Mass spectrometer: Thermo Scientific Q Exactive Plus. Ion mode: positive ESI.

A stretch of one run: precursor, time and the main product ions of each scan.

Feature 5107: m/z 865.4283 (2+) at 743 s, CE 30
<mass>124.0809 131.0702 133.0859 134.0891 149.0234 162.0312 175.0964 177.1120 184.0444 193.0496 194.0528 199.1251 206.0576 206.5589 219.0652 221.1387 237.0759 280.0650 281.1020 302.0787 302.5801 325.1285 385.0924 398.0998 411.1075 429.1185 473.1455 577.1345 578.1355 621.1612 622.1644 665.1862 848.4080 856.9141 857.4180 865.4279</mass>
<rel>7.9 13.3 96.8 7.1 84.6 9.5 7.1 44.1 28.3 100.0 12.0 8.1 61.0 14.5 7.9 15.0 40.6 16.6 15.8 97.6 29.0 10.5 34.4 11.2 6.8 16.6 6.7 25.3 8.5 28.1 11.0 12.1 8.1 13.1 12.8 30.0</rel>

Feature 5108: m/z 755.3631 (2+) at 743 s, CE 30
<mass>110.0362 117.0909 124.0806 131.0701 133.0859 149.0234 162.0312 177.1121 184.0442 193.0495 194.0529 206.0575 206.5591 221.1383 237.0758 280.0654 281.1021 302.0787 302.5804 325.1286 385.0918 386.0948 398.0997 429.1177 577.1343 578.1385 621.1602 622.1642 627.7833 665.1865 709.2117 737.8456 738.3452 746.8525 755.3618 872.5430</mass>
<rel>31.3 7.9 6.2 7.4 72.4 68.6 5.5 24.9 21.8 100.0 8.3 52.9 10.2 10.3 38.8 11.6 14.1 94.2 26.2 6.5 29.9 5.9 7.5 17.9 25.3 5.9 34.4 8.0 5.6 12.4 6.9 15.7 11.8 10.5 9.4 9.6</rel>

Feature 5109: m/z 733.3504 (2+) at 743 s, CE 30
<mass>102.0676 110.0362 117.0909 131.0703 133.0859 149.0235 162.0312 177.1122 184.0443 193.0496 194.0528 206.0575 206.5592 221.1386 237.0759 280.0655 281.1019 302.0787 302.5805 325.1283 341.0661 385.0919 429.1183 473.1450 577.1341 605.7694 621.1602 622.1639 627.7806 649.7932 665.1866 707.3195 715.8325 716.3345 724.8380 828.5157</mass>
<rel>7.3 33.8 9.1 5.7 70.6 66.4 5.3 27.1 23.4 100.0 8.7 58.3 11.9 10.6 43.6 10.7 12.0 84.2 21.8 6.9 5.4 32.7 19.4 6.7 25.2 5.3 37.2 9.2 7.3 5.6 10.8 5.9 16.7 11.6 8.4 10.7</rel>

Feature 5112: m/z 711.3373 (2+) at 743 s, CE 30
<mass>102.0675 110.0361 117.0909 133.0858 149.0233 177.1119 184.0440 193.0494 194.0528 206.0574 206.5590 219.0652 221.1383 237.0757 280.0655 281.1019 302.0785 302.5801 325.1284 341.0657 385.0915 386.0946 429.1179 473.1445 577.1336 578.1368 583.7544 605.7671 621.1600 622.1628 627.7807 665.1849 693.8188 694.3185 702.8265 784.4907</mass>
<rel>6.5 33.3 8.6 67.2 65.5 22.8 17.7 100.0 7.8 56.3 9.5 5.5 7.6 38.5 13.0 12.2 98.5 24.9 6.9 5.8 32.1 5.5 18.8 5.8 22.7 5.5 6.7 8.1 28.0 6.4 6.2 8.9 16.1 12.2 6.0 7.4</rel>

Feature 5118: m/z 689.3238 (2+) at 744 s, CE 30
<mass>102.0676 110.0361 117.0909 133.0858 149.0233 177.1120 184.0441 193.0494 194.0527 206.0574 206.5590 221.1385 237.0757 280.0652 281.1020 302.0785 302.5803 325.1284 385.0915 398.1001 429.1178 473.1436 517.7145 539.7281 561.7412 577.1339 583.7538 584.2568 605.0367 605.7681 621.1599 649.0638 665.1847 671.8059 672.3047 680.8113</mass>
<rel>6.0 25.1 6.3 56.8 58.5 22.3 16.0 89.4 6.5 47.8 8.2 8.8 30.2 13.6 10.8 100.0 25.4 5.6 21.5 4.9 14.2 4.7 6.6 6.8 10.0 16.1 10.7 5.8 12.3 8.7 17.4 13.6 6.1 11.4 7.9 7.2</rel>

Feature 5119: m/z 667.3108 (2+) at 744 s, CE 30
<mass>102.0675 110.0362 117.0910 131.0701 133.0858 149.0234 177.1121 184.0442 193.0495 194.0527 206.0575 206.5590 221.1385 237.0759 280.0655 281.1019 289.0709 302.0786 302.5803 325.1286 385.0917 398.0999 429.1181 473.1447 517.7153 539.7276 553.7765 561.7413 577.1340 583.7535 605.7682 621.1596 649.7934 650.2919 658.7977 665.1869</mass>
<rel>4.6 22.7 5.9 4.4 50.4 45.1 18.1 14.6 78.2 6.0 44.0 8.6 6.8 30.4 12.1 9.3 4.9 100.0 25.3 4.9 25.7 4.7 15.1 5.2 6.1 6.6 7.2 9.4 16.1 7.0 4.7 15.8 8.6 5.9 5.0 6.7</rel>

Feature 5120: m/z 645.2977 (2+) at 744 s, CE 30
<mass>89.0598 110.0362 117.0911 133.0858 149.0234 177.1121 184.0443 193.0495 194.0529 206.0576 206.5591 221.1383 237.0759 280.0655 281.1021 302.0787 302.5805 325.1289 385.0917 429.1180 435.7379 473.1436 495.7015 517.7155 531.2146 531.7625 532.2615 539.7278 540.2292 561.7414 577.1341 621.1608 627.7795 628.2775 665.1869 1080.5245</mass>
<rel>59.5 24.1 4.9 46.9 46.5 15.5 16.7 84.4 5.5 56.6 10.4 5.5 35.5 13.0 8.4 100.0 24.9 5.4 29.6 16.7 7.6 6.0 5.7 6.9 5.7 13.7 6.8 11.8 5.1 9.2 15.9 13.7 9.7 5.1 5.4 5.6</rel>

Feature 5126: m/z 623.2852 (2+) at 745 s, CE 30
<mass>87.0442 89.0598 110.0362 133.0859 149.0235 150.0269 177.1121 184.0442 193.0496 194.0529 206.0575 206.5593 237.0758 280.0652 281.1017 302.0788 302.5804 385.0917 429.1182 465.1759 473.6879 487.1895 495.7023 496.2021 509.2020 509.7459 517.7155 518.2195 531.2131 539.7286 540.2319 577.1347 606.2610 614.7734 621.1603 665.1870</mass>
<rel>7.8 46.9 13.2 30.6 32.3 4.5 10.9 8.8 47.7 7.5 32.0 6.3 15.8 12.0 5.5 100.0 22.3 14.4 8.4 4.5 7.7 6.9 11.1 4.8 8.2 5.0 14.3 4.6 4.6 11.3 4.4 9.3 5.6 4.2 7.2 5.2</rel>

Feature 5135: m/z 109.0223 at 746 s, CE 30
<mass>56.0484 62.4292 67.7850 67.7890 96.5110 97.4258</mass>
<rel>10.5 12.8 100.0 23.9 13.5 55.4</rel>

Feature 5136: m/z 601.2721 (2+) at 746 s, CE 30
<mass>87.0442 89.0597 97.4267 101.0598 102.0675 110.0362 117.0909 133.0858 149.0233 177.1122 184.0443 193.0494 206.0575 206.5593 221.1376 237.0760 258.0511 280.0662 281.1024 302.0786 302.5804 303.0807 385.0921 429.1172 443.1641 451.6751 465.1761 473.6886 474.1915 487.1884 495.7007 496.2024 517.7137 577.1338 621.1603 665.1907</mass>
<rel>9.7 48.3 6.0 5.9 3.4 9.5 4.1 28.8 19.8 8.1 8.6 27.1 26.6 5.9 3.7 6.5 3.4 9.9 4.9 100.0 25.4 4.8 7.5 4.1 5.7 5.4 10.0 9.4 3.1 7.5 8.1 4.9 5.0 8.4 5.2 3.7</rel>

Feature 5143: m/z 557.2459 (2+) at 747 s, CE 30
<mass>87.0443 88.0232 89.0598 101.0597 110.0363 115.0754 117.0910 133.0860 149.0235 175.1324 177.1119 184.0441 193.0496 206.0575 206.5588 233.1747 237.0757 280.0655 280.5673 281.1020 289.0710 302.0787 302.5802 303.0815 385.0906 421.1515 421.6505 429.6620 443.1628 443.6640 451.6756 465.1754 465.6768 473.6894 541.3947 577.1320</mass>
<rel>9.5 3.7 31.8 10.4 10.4 7.0 21.5 16.4 13.5 9.1 6.0 8.3 18.5 24.8 6.0 5.5 4.5 10.9 3.9 4.3 3.7 100.0 22.9 5.3 4.0 12.0 3.5 5.6 13.1 5.4 10.2 5.4 3.8 7.0 8.0 5.1</rel>

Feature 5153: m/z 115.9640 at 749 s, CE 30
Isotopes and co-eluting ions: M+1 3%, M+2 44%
<mass>52.0385 64.7386 68.8231 68.8265 70.7137 72.6916 94.0245 96.9420 97.4234 101.7030</mass>
<rel>30.3 26.6 57.1 100.0 32.1 30.2 28.1 29.3 50.5 29.1</rel>

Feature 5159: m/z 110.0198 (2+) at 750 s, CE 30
<mass>67.0107 70.0333 77.2936 201.9912</mass>
<rel>62.7 100.0 65.2 63.4</rel>

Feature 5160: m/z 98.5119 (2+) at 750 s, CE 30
<mass>53.3834 55.0549 55.9350 56.9428 57.9354 63.9136 70.0655 70.2964 71.9298 72.9375 79.0544 81.0700 87.0040 87.5055 88.0042 90.9475 96.0091 97.0097 98.5121 108.9584 113.9636 115.9637 116.9718 117.3815 117.6053 120.7045 131.9746 145.1621 154.9902 162.3704</mass>
<rel>7.3 10.9 15.1 55.3 87.9 6.4 7.3 5.9 8.9 100.0 10.7 34.1 96.8 7.2 16.3 46.1 20.8 10.8 23.5 6.0 68.7 11.2 19.2 6.6 6.0 6.2 36.5 6.7 6.6 6.1</rel>

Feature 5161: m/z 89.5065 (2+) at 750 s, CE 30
<mass>55.9350 72.9375 75.4964 77.9990 87.0041 87.5056 96.0092 97.0094 98.5119 108.9582 110.0199 113.9636 115.9639 131.9741 154.9901</mass>
<rel>4.8 26.6 4.5 6.7 82.2 4.4 13.7 3.2 23.1 12.9 3.0 100.0 5.5 60.1 14.8</rel>

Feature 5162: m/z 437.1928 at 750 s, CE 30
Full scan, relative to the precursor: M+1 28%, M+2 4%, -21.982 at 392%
<mass>303.1207 437.1931</mass>
<rel>0.8 100.0</rel>

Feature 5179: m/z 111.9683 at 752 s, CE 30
<mass>68.5458 97.4234 97.4290</mass>
<rel>100.0 67.8 32.9</rel>

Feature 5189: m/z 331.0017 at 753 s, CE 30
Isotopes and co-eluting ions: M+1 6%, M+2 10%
<mass>98.9841 174.9921 176.9891 252.9970 254.9942</mass>
<rel>100.0 8.3 14.7 6.2 3.1</rel>

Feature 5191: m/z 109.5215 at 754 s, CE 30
<mass>68.3398 68.3438 80.4847 97.4211 97.4266 101.1304</mass>
<rel>51.9 100.0 24.3 27.9 50.1 21.2</rel>

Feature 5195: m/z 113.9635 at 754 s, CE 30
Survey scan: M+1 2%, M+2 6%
<mass>54.2091 58.1575 62.4790 69.2177 70.2162 84.1049</mass>
<rel>70.2 72.2 63.4 66.9 100.0 65.8</rel>

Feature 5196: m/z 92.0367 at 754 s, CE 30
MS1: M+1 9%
<mass>52.0189 59.9308 61.9285 65.0265 68.0646 88.9524 89.0020 90.0008</mass>
<rel>57.7 26.6 5.6 7.0 31.1 5.0 100.0 15.6</rel>

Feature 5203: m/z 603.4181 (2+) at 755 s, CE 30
<mass>87.0441 88.0231 89.0597 97.4272 99.0804 101.0596 102.0675 103.0390 110.0363 110.5379 113.0596 115.0754 117.0909 124.0806 131.0702 133.0858 149.0234 162.0309 175.1331 177.1120 184.0441 193.0493 206.0574 221.1383 233.1747 237.0763 281.1010 302.0782 302.5804 385.0904 603.4185 724.4642 782.5035 840.5557 898.5967 956.6290</mass>
<rel>41.0 9.5 100.0 5.8 6.9 30.0 8.5 5.7 37.6 5.1 5.0 10.1 77.7 6.2 11.5 72.4 20.1 7.4 23.5 25.6 9.0 34.0 30.9 8.8 6.6 13.3 8.0 17.3 5.3 7.5 6.3 6.2 8.4 14.7 12.7 9.6</rel>

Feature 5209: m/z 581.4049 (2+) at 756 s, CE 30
<mass>87.0442 89.0598 99.0810 101.0597 103.0390 110.0362 110.5382 115.0754 117.0910 118.0945 131.0704 133.0859 149.0237 175.1330 177.1123 184.0449 193.0496 199.1255 206.0579 221.1387 233.1756 237.0758 281.1018 302.0788 302.5807 325.1288 385.0908 547.3303 572.8942 680.4448 738.4865 796.5242 854.5643 855.5753 912.6137 970.6470</mass>
<rel>37.9 100.0 5.8 27.3 6.8 37.5 6.5 8.9 89.4 5.1 7.7 63.2 14.5 35.8 24.6 6.0 30.4 6.4 24.0 7.3 8.5 9.8 9.7 17.8 10.2 9.1 7.1 5.7 6.8 5.4 6.6 10.4 16.6 5.3 13.9 9.0</rel>

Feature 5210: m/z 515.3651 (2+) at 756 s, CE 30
<mass>87.0442 89.0598 97.4270 99.0805 101.0596 110.0361 115.0754 117.0910 118.0945 131.0702 133.0859 175.1328 176.1367 177.1123 193.0499 206.0578 233.1753 291.2153 415.2543 473.2958 506.8572 507.3545 515.3668 606.4086 664.4468 722.4903 723.4914 780.5309 781.5291 838.5755 839.5706</mass>
<rel>13.8 51.1 4.8 6.6 11.8 8.3 8.4 100.0 5.9 3.0 27.5 34.5 3.0 10.9 6.8 6.6 10.0 3.3 7.0 3.4 3.6 3.1 6.3 4.5 14.0 18.7 5.5 16.2 7.1 9.4 6.0</rel>

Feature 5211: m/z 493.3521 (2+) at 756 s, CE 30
<mass>87.0441 89.0598 95.0857 99.0805 101.0596 101.0962 110.0362 115.0754 117.0910 118.0945 133.0860 145.1008 165.0906 175.1330 177.1121 184.0443 193.0489 206.0566 233.1748 371.2281 381.3145 399.3278 417.3343 475.3031 485.3429 487.3126 562.3774 620.4209 661.4390 678.4646 679.4667 736.5082 737.5110 794.5515 795.5431 852.5870</mass>
<rel>11.7 39.4 4.3 8.3 7.8 4.6 4.9 7.3 100.0 7.1 30.2 3.2 4.3 30.2 5.5 5.4 4.4 4.7 6.7 8.8 4.7 4.4 3.9 3.3 3.7 3.1 5.0 7.5 3.2 18.8 4.0 17.6 6.6 10.5 4.0 3.2</rel>

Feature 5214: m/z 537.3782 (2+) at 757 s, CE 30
<mass>87.0441 88.0231 89.0597 97.4254 99.0804 101.0600 110.0361 115.0753 117.0909 118.0942 131.0702 133.0857 149.0236 175.1325 177.1117 184.0441 193.0487 206.0574 206.5592 221.1389 222.0594 233.1744 237.0753 299.0626 302.0801 302.5794 459.2808 592.3902 650.4335 708.4711 766.5143 767.5105 824.5568 825.5609 882.5973 883.6016</mass>
<rel>23.9 4.6 72.1 9.2 6.7 13.7 14.3 10.1 100.0 5.4 7.0 36.7 5.7 31.9 13.1 9.1 12.4 14.7 4.2 6.7 4.1 8.7 4.1 4.1 10.9 5.1 9.8 3.9 8.1 12.7 16.9 4.3 19.4 5.8 7.4 3.9</rel>

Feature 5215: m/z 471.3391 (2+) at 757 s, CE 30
<mass>68.1747 68.1786 81.0701 87.0441 89.0597 95.0855 97.4257 99.0803 101.0596 109.1007 110.0363 115.0755 117.0909 118.0946 131.0706 133.0857 175.1328 176.1354 177.1124 193.0490 233.1737 327.2008 385.2420 412.2023 430.2135 462.8292 576.3963 617.4040 634.4380 635.4397 675.4532 692.4794 693.4811 694.4846 750.5225 751.5182</mass>
<rel>7.4 3.2 4.6 12.1 29.6 4.0 5.8 6.8 5.1 3.5 4.5 8.0 100.0 4.1 3.3 21.6 27.8 3.6 7.3 3.7 10.9 8.0 3.6 4.9 3.8 3.2 6.4 3.3 13.3 6.0 4.4 22.8 5.3 3.2 13.2 5.8</rel>

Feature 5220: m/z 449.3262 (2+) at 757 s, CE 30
<mass>68.1568 81.0703 87.0442 89.0597 97.4250 99.0805 100.0758 101.0595 101.0958 110.0361 115.0751 117.0909 118.0943 133.0859 175.1327 176.1364 176.9852 177.1117 233.1746 271.2060 283.1735 291.2167 341.2170 393.1721 432.3013 440.8100 515.3459 532.3664 573.3838 590.4091 591.4193 648.4552 649.4575 706.4934 707.4958 772.6196</mass>
<rel>14.1 3.2 11.8 31.6 9.4 6.4 3.2 4.1 3.5 4.6 10.2 100.0 5.8 15.6 27.1 3.3 4.0 5.8 10.0 3.2 7.4 5.7 6.5 7.2 8.0 3.7 3.1 4.2 3.9 12.2 3.7 16.2 5.9 16.9 6.0 3.1</rel>

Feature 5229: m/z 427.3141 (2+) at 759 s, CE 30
<mass>60.0530 66.6207 81.0702 87.0444 88.0472 89.0598 93.0695 95.0858 99.0803 101.0599 109.1011 110.0358 115.0750 117.0910 133.0858 135.1172 146.4779 147.1164 149.0961 175.1117 175.1328 189.1275 203.1440 233.1751 239.1473 297.1895 355.2287 409.3463 410.2861 529.3626 546.3834 587.3954 602.0098 604.4254 645.4371 662.4676</mass>
<rel>12.2 5.9 19.5 38.6 9.9 27.1 8.8 11.3 11.7 9.1 10.2 6.6 8.6 98.8 22.0 8.2 5.7 6.9 100.0 13.7 30.0 40.3 8.9 17.2 9.0 6.5 7.9 11.7 5.9 5.8 9.9 7.0 5.6 18.5 5.8 10.1</rel>

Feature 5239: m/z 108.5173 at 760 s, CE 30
<mass>51.6316 53.9474 58.9430 61.4637 68.2312 86.7957 97.4228 97.4286</mass>
<rel>12.6 15.2 14.8 15.5 100.0 14.4 34.9 20.8</rel>

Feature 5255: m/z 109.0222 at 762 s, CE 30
<mass>53.5509 58.1224 67.9690 72.9510 84.7413 97.4270</mass>
<rel>13.0 12.3 100.0 12.6 13.7 43.4</rel>

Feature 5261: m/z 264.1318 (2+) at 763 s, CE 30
<mass>55.0548 56.9525 67.0549 81.0703 83.0857 95.0856 105.0699 107.0855 109.1012 113.9636 119.0854 131.9742 135.0805 135.1163 161.1321 179.5589 186.5658 193.5743 205.0959 213.0931 214.0997 217.0074 221.0625 223.1058 225.6086 226.0110 232.1110 234.6139 235.1148 243.6186 244.1197 246.1217 255.1273 264.1306 309.2570 509.0070</mass>
<rel>9.1 7.7 16.3 19.8 20.3 26.7 12.2 22.0 21.2 51.3 11.5 34.1 12.6 9.1 14.1 21.4 10.0 10.1 11.4 8.4 29.9 9.1 7.7 27.2 17.2 7.7 10.3 90.7 19.9 100.0 27.7 16.9 37.0 8.0 12.4 8.0</rel>

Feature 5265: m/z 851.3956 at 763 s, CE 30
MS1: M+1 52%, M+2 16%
<mass>437.1930 438.1965</mass>
<rel>100.0 12.8</rel>

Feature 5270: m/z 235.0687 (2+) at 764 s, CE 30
<mass>72.9375 90.9476 91.0541 105.0698 107.0854 108.0887 109.0648 119.0854 132.9582 133.0646 135.0803 136.0837 144.9582 162.9688 200.9845 207.0103 209.0261 225.0208 248.0372 249.0204 251.0362 267.0309</mass>
<rel>3.1 4.3 6.2 5.0 89.8 6.2 3.5 6.9 4.1 5.6 100.0 9.0 11.5 6.3 3.4 18.6 8.3 25.0 5.0 11.9 4.2 4.3</rel>

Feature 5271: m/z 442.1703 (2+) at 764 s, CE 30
<mass>69.0340 91.0542 107.0854 111.0439 119.0854 120.0887 129.0545 132.9582 133.0647 135.0802 136.0835 144.9581 162.9688 174.0246 188.9844 200.9841 207.0104 218.9948 225.0208 237.0055 241.0613 241.5628 242.0618 249.0206 251.0368 281.1382 308.0980 308.5995 309.0988 335.0576 347.0419 353.0678 415.2111 469.1305 487.1401</mass>
<rel>9.6 3.4 20.5 3.7 100.0 7.7 3.9 3.6 3.7 77.4 5.8 6.7 3.4 6.1 5.0 7.3 7.7 5.7 13.8 5.0 46.2 11.0 6.5 6.9 3.7 9.1 21.9 8.2 3.4 10.8 7.0 8.9 4.0 10.8 3.6</rel>

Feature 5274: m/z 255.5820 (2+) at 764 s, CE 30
<mass>91.0542 107.0855 108.0889 119.0855 135.0803 136.0838 144.9583 162.9687 200.9844 207.0105 209.0265 225.0209 248.0372 249.0206 251.0369 267.0317</mass>
<rel>3.3 51.6 3.8 6.3 100.0 7.8 6.5 3.9 5.0 12.3 4.2 17.5 3.8 11.1 3.5 4.5</rel>

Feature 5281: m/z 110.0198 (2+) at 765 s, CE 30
<mass>50.5490 52.8545 54.1184 70.0361 81.4949 91.4178 107.1188 127.6409 175.5783</mass>
<rel>66.7 68.2 70.6 100.0 73.6 66.9 67.5 61.7 66.2</rel>

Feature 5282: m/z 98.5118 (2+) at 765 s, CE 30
<mass>55.9350 56.3966 56.9429 57.9354 70.2992 72.9375 76.7531 81.0703 84.6827 87.0043 88.0043 90.9479 96.0091 98.5120 113.9638 116.9721 131.9743</mass>
<rel>22.9 9.6 60.2 100.0 12.0 99.6 9.8 45.2 8.6 59.0 21.1 34.1 16.3 18.2 57.7 27.5 30.8</rel>

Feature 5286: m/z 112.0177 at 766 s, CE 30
<mass>59.2634 72.0186</mass>
<rel>100.0 96.7</rel>

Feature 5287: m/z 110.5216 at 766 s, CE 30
<mass>65.1473 68.0438 97.4231 97.4283 108.9357</mass>
<rel>14.1 100.0 38.8 16.9 14.7</rel>
